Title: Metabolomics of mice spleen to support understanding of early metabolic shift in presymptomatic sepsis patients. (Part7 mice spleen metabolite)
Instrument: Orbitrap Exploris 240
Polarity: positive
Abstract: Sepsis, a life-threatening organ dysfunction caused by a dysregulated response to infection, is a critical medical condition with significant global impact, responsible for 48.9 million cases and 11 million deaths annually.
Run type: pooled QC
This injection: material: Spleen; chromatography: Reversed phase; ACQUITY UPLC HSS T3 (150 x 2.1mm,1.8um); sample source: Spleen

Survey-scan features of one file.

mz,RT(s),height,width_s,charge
402.358,602,1.8e6,5,1
272.258,603,1.4e6,4,1
353.230,603,3.7e5,9,1
294.240,603,3.3e5,4,-
228.232,610,9.9e5,4,1
299.258,612,8.0e5,9,1
313.274,612,5.5e5,11,1
261.242,615,5.3e5,5,1
363.172,617,7.9e5,4,1
385.154,617,3.9e5,4,-
283.263,618,3.6e5,175,1
544.340,620,6.4e5,5,1
520.339,624,4.8e5,5,1
471.236,628,5.4e5,5,1
364.342,628,5.4e5,5,1
444.299,628,3.7e5,5,-
371.101,628,5.4e5,5,1
449.254,628,2.7e5,5,-
228.232,631,4.0e5,10,-
644.494,633,3.7e5,6,-
488.325,636,8.3e5,5,1
408.368,636,6.5e5,5,1
379.238,636,5.0e5,5,1
515.263,636,3.0e5,5,-
250.086,636,3.0e5,5,-
325.235,639,8.9e5,5,1
172.133,639,8.0e5,7,-
194.115,639,7.4e5,5,-
303.253,639,3.5e5,5,-
285.242,639,3.3e5,6,-
532.351,643,8.1e5,5,1
452.395,643,7.6e5,5,1
688.521,643,3.0e5,6,-
705.437,644,3.1e5,7,2
683.424,645,4.1e5,6,2
600.468,647,5.0e5,5,1
661.411,647,4.6e5,5,2
639.398,649,6.5e5,6,2
556.442,649,5.1e5,6,1
512.416,650,5.4e5,6,1
576.377,650,3.9e5,5,1
496.421,651,7.9e5,5,1
617.385,651,7.7e5,6,2
468.389,651,5.3e5,5,1
368.425,652,3.5e5,65,-
336.326,652,3.2e5,11,-
595.371,653,8.2e5,6,2
424.363,653,3.6e5,7,-
573.358,655,1.0e6,6,2
551.345,657,9.1e5,6,2
540.447,657,4.2e5,5,1
399.359,658,4.4e5,5,1
677.335,659,1.5e6,119,-
660.308,659,9.1e5,114,-
529.332,659,8.3e5,6,2
732.547,661,3.3e5,5,1
507.319,661,5.8e5,7,2
253.214,662,7.1e5,5,1
688.521,662,4.1e5,5,1
255.232,662,3.6e5,7,-
644.494,664,6.0e5,5,1
485.306,664,3.7e5,5,1
600.468,665,7.2e5,5,1
908.552,665,3.4e5,5,1
698.264,666,9.3e5,119,-
413.266,667,9.8e5,12,1
556.442,667,8.8e5,5,1
864.525,668,4.3e5,5,1
512.416,668,1.0e6,5,1
820.500,670,4.6e5,6,1
275.258,671,2.0e6,5,1
468.389,671,1.2e6,5,1
654.332,672,1.7e6,5,1
424.363,672,1.3e6,5,1
683.294,672,6.6e5,118,-
87.083,672,3.9e5,7,-
292.285,672,3.8e5,5,-
659.287,672,3.2e5,5,-
678.338,672,4.8e5,96,-
637.305,672,2.9e5,7,1
661.311,672,2.7e5,102,-
380.337,673,9.9e5,5,1
363.311,673,6.5e5,5,1
776.473,673,4.4e5,6,1
319.284,674,9.2e5,5,1
336.311,674,6.6e5,5,1
699.267,675,2.9e5,103,-
732.447,676,3.6e5,7,1
269.247,677,3.6e5,7,-
688.421,678,2.8e5,6,1
702.537,686,4.0e5,9,1
553.408,688,5.0e5,24,1
658.510,689,5.9e5,9,1
614.484,691,7.4e5,8,1
570.458,693,8.6e5,8,1
526.431,694,9.3e5,8,1
482.405,698,8.4e5,9,-
438.379,698,6.2e5,9,-
255.232,699,4.0e5,7,1
371.363,699,2.7e5,5,-
315.253,701,4.6e5,6,1
393.298,703,2.8e5,12,-
371.316,703,1.2e6,13,-
371.101,705,3.4e5,5,1
372.319,705,3.1e5,12,-
554.176,706,6.4e5,5,1
658.510,707,5.5e5,7,1
430.389,710,7.7e5,5,1
526.431,714,6.9e5,8,-
440.410,715,9.9e5,6,1
482.405,716,7.0e5,8,1
438.379,719,5.5e5,9,-
300.290,720,4.1e5,5,1
598.453,723,2.9e5,9,1
554.429,724,2.7e5,9,1
510.400,729,2.8e5,9,-
278.245,731,9.0e5,6,1
570.458,736,2.7e5,7,1
479.371,740,3.4e5,34,-
289.274,746,3.0e5,11,-
628.499,763,2.8e5,12,1
584.473,765,4.2e5,12,1
540.447,769,4.5e5,12,1
496.421,771,4.4e5,14,1
304.261,775,3.4e5,5,-
282.279,776,1.0e6,6,1
452.395,776,3.1e5,14,1
313.274,781,2.1e6,7,1
348.311,781,9.2e5,7,1
369.240,781,7.5e5,7,1
540.447,798,3.0e5,11,1
496.421,802,3.1e5,11,1
496.421,839,3.3e5,7,1
654.259,840,5.7e5,48,-
452.395,842,2.9e5,8,1
649.303,845,3.2e5,47,-
313.330,877,6.4e5,15,-
312.326,879,2.8e6,15,-
412.378,890,2.8e5,8,1
628.195,894,3.4e5,7,1
